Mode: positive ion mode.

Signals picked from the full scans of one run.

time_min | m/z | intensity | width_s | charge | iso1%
11.12 | 111.520 | 2.8e1 | 16 | - | -
11.15 | 100.509 | 3.4e1 | 58 | - | -
11.15 | 130.007 | 1.4e1 | 8 | - | -
11.15 | 101.070 | 1.2e1 | 10 | - | -
11.16 | 111.517 | 2.4e1 | 4 | - | -
11.17 | 141.957 | 3.6e1 | 6 | - | -
11.17 | 488.243 | 3.0e1 | 10 | - | -
11.18 | 337.271 | 5.3e1 | 7 | - | -
11.18 | 559.168 | 3.4e1 | 8 | - | -
11.18 | 982.542 | 2.4e1 | 7 | - | -
11.18 | 158.006 | 2.2e1 | 5 | - | -
11.18 | 112.516 | 1.4e1 | 12 | - | -
11.18 | 281.089 | 1.3e1 | 5 | - | -
11.19 | 337.277 | 5.9e1 | 5 | - | -
11.19 | 113.013 | 1.2e1 | 4 | - | -
11.20 | 469.228 | 5.1e1 | 6 | - | -
11.20 | 527.237 | 4.7e1 | 7 | - | -
11.20 | 113.017 | 1.4e1 | 9 | - | -
11.20 | 558.173 | 3.8e1 | 7 | - | -
11.20 | 110.018 | 2.7e1 | 9 | - | -
11.20 | 494.323 | 2.0e1 | 10 | - | -
11.20 | 300.984 | 1.6e1 | 6 | - | -
11.21 | 307.198 | 1.5e1 | 4 | - | -
11.21 | 338.270 | 1.5e1 | 4 | - | -
11.21 | 500.282 | 1.3e1 | 5 | - | -
11.22 | 542.322 | 1.8e1 | 6 | - | -
11.22 | 154.991 | 1.4e1 | 5 | - | -
11.24 | 412.205 | 3.0e1 | 5 | - | -
11.24 | 619.257 | 2.2e1 | 5 | - | -
11.25 | 143.958 | 2.1e1 | 8 | - | -
11.26 | 128.952 | 3.2e1 | 15 | - | -
11.26 | 111.976 | 1.3e1 | 7 | - | -
11.26 | 632.186 | 3.3e1 | 11 | - | -
11.26 | 287.626 | 2.6e1 | 4 | - | -
11.26 | 112.518 | 1.8e1 | 9 | - | -
11.26 | 570.245 | 1.1e1 | 3 | - | -
11.27 | 130.966 | 2.4e1 | 16 | - | -
11.27 | 288.629 | 2.4e1 | 6 | - | -
11.27 | 392.182 | 1.2e1 | 4 | - | -
11.28 | 452.240 | 5.1e1 | 6 | - | -
11.28 | 113.963 | 3.9e1 | 5 | - | -
11.28 | 601.272 | 1.8e1 | 6 | - | -
11.28 | 997.617 | 1.3e1 | 6 | - | -
11.28 | 243.209 | 1.3e1 | 5 | - | -
11.29 | 141.962 | 4.1e1 | 13 | - | -
11.29 | 291.193 | 2.5e1 | 6 | - | -
11.29 | 494.310 | 1.2e1 | 6 | - | -
11.29 | 101.073 | 1.2e1 | 3 | - | -
11.30 | 480.297 | 4.0e1 | 11 | - | -
11.31 | 240.098 | 2.2e1 | 8 | - | -
11.31 | 139.988 | 3.7e1 | 9 | - | -
11.32 | 532.343 | 3.9e1 | 4 | - | -
11.32 | 515.303 | 1.6e1 | 3 | - | -
11.33 | 580.283 | 5.9e1 | 5 | - | -
11.33 | 412.206 | 3.3e1 | 4 | - | -
11.33 | 619.250 | 2.7e1 | 11 | - | -
11.33 | 154.994 | 2.4e1 | 5 | - | -
11.34 | 562.263 | 1.7e1 | 6 | - | -
11.34 | 546.755 | 1.4e1 | 4 | - | -
11.35 | 354.269 | 6.1e1 | 11 | - | -
11.35 | 633.191 | 5.5e1 | 9 | - | -
11.36 | 601.256 | 2.4e1 | 4 | - | -
11.36 | 100.011 | 1.1e1 | 10 | - | -
11.37 | 110.019 | 2.9e1 | 10 | - | -
11.37 | 581.286 | 2.9e1 | 5 | - | -
11.37 | 596.306 | 2.7e1 | 10 | - | -
11.37 | 603.235 | 1.8e1 | 4 | - | -
11.37 | 529.250 | 1.7e1 | 4 | - | -
11.37 | 569.228 | 2.2e1 | 4 | - | -
11.37 | 701.365 | 1.9e1 | 6 | - | -
11.38 | 171.991 | 1.1e1 | 5 | - | -
11.39 | 128.953 | 2.5e1 | 7 | - | -
11.39 | 355.276 | 2.4e1 | 5 | - | -
11.40 | 261.221 | 6.1e1 | 10 | - | -
11.40 | 111.522 | 2.1e1 | 6 | - | -
11.41 | 532.345 | 5.0e1 | 4 | - | -
11.41 | 115.968 | 1.7e1 | 4 | - | -
11.42 | 471.243 | 2.5e1 | 5 | - | -
11.42 | 453.244 | 1.5e1 | 5 | - | -
11.42 | 111.981 | 1.2e1 | 3 | - | -
11.42 | 286.118 | 1.1e1 | 6 | - | -
11.42 | 538.297 | 4.8e1 | 4 | - | -
11.42 | 1051.589 | 1.9e1 | 5 | 1 | 68
11.42 | 182.965 | 1.8e1 | 5 | - | -
11.42 | 511.254 | 1.7e1 | 4 | - | -
11.42 | 141.000 | 1.2e1 | 5 | - | -
11.42 | 410.196 | 1.1e1 | 5 | - | -
11.43 | 505.251 | 5.1e1 | 7 | - | -
11.43 | 1026.561 | 1.4e1 | 5 | - | -
11.44 | 355.282 | 2.1e1 | 4 | - | -
11.45 | 115.963 | 2.1e1 | 6 | - | -
11.45 | 955.556 | 1.4e1 | 3 | - | -
11.46 | 460.281 | 4.5e1 | 11 | 1 | 38
11.46 | 482.319 | 3.8e1 | 7 | - | -
11.46 | 113.017 | 1.6e1 | 12 | - | -
11.46 | 101.072 | 1.2e1 | 4 | - | -
11.47 | 489.256 | 5.3e1 | 4 | - | -
11.47 | 155.014 | 1.6e1 | 4 | - | -
11.47 | 500.272 | 1.5e1 | 5 | - | -
11.48 | 542.314 | 3.3e1 | 5 | - | -
